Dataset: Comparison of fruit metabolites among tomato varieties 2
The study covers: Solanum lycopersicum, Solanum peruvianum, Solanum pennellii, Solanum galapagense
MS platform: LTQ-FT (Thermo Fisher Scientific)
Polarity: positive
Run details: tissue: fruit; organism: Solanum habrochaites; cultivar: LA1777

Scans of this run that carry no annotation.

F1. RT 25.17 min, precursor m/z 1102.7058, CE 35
# peak_mz|relative abundance
666.2921|1000
665.2797|680
1084.5824|456
1044.4158|349
648.3505|309
486.2068|229
485.2730|194
647.2592|175
893.4056|154
971.5153|148
989.2155|103
607.3247|94
892.3196|84
339.2593|82
608.3625|66
746.4422|58
487.2089|54
505.1996|41

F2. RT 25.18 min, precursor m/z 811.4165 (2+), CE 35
# peak_mz|relative abundance
736.9957|1000
680.4897|468
788.4651|202
1165.5242|166
736.3481|152
666.3712|150
722.8205|135
679.7776|102
1164.6696|91
1222.5001|87
1066.4347|74
737.9206|67
793.4188|54
728.2894|54
723.5543|53
1166.5261|52
794.1557|45
802.1088|37

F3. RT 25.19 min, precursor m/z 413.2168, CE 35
# peak_mz|relative abundance
344.9639|1000
344.0995|606
395.2585|592
301.2332|223
404.2073|193
323.1988|135
265.2076|113
385.0130|112
357.1058|105
349.0762|103
251.1157|94
322.2065|85
397.1659|82
396.0949|79
377.4603|66
341.0924|66
319.2062|61
366.8874|53

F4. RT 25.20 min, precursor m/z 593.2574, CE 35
# peak_mz|relative abundance
381.2436|1000
557.0632|970
496.2680|521
574.9061|488
561.0198|309
577.3570|234
232.9850|219
539.2280|194
555.9783|182
454.4256|168
174.9645|167
575.6024|142
528.0674|139
464.9940|135
568.8197|128
383.9672|124
581.7818|114
339.0108|108

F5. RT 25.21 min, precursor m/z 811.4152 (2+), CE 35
# peak_mz|relative abundance
736.7979|1000
680.3581|654
737.4735|342
722.9373|180
1165.4572|179
788.2247|168
666.2038|157
793.5623|142
1164.6394|123
1222.5573|93
788.8290|81
1066.4377|73
1166.4575|64
1065.4344|45
802.1143|45
728.0109|43
794.4173|41
666.9937|32

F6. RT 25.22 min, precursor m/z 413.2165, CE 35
# peak_mz|relative abundance
344.9642|1000
395.3302|789
343.8901|314
371.1779|241
396.4163|189
321.9501|164
163.0008|121
367.0766|116
331.9187|112
301.2986|99
233.1822|98
338.8668|88
271.1491|80
309.1664|75
279.1167|74
322.8644|74
355.2909|71
352.9546|60

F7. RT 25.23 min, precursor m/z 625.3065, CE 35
# peak_mz|relative abundance
607.2870|1000
413.2679|572
395.3276|143
381.1509|141
608.4025|127
593.2702|95
415.1564|80
448.1348|46
537.4512|34
195.1011|32
349.3129|25
502.4138|22
450.2798|22
449.3099|21
396.9584|20
231.2921|18
534.5966|14
190.0772|14

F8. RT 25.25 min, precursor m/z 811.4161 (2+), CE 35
# peak_mz|relative abundance
736.8090|1000
680.4900|526
737.4896|363
788.4606|226
1165.5828|178
666.3963|173
723.0639|161
1222.5146|117
793.5596|113
1164.5769|95
679.7774|88
1066.4268|63
1065.4275|57
802.2425|54
1166.4908|51
728.5569|46
727.6694|43
995.3902|42

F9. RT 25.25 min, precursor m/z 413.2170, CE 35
# peak_mz|relative abundance
345.0549|1000
395.1378|955
343.7410|409
301.2109|399
384.1994|215
367.1744|167
394.0611|152
314.0096|116
381.1356|115
355.1297|115
185.8520|104
263.2067|96
396.0203|71
271.1757|70
255.3086|62
222.9720|60
376.7875|60
167.1683|46

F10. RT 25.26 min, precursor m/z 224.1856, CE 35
# peak_mz|relative abundance
207.0900|1000
183.0123|145
208.1096|89
210.1586|14

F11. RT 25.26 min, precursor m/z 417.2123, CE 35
# peak_mz|relative abundance
398.4366|1000
399.3082|970
396.7039|442
405.6742|422
255.1144|332
372.7833|302
407.9634|276
374.3481|266
343.1622|257
356.6889|232
329.0147|229
400.1086|210
395.9078|209
145.1417|204
273.1884|203
217.1935|186
256.2064|173
381.1120|161

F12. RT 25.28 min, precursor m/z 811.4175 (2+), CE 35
# peak_mz|relative abundance
736.7595|1000
680.2182|510
737.4498|344
788.5750|282
1165.4922|194
680.9070|172
666.1969|136
722.7603|102
1164.4685|91
1066.3986|89
793.5153|85
1222.4739|80
723.5289|70
1166.4545|64
1067.4377|52
794.3235|52
1065.3269|49
995.4070|44
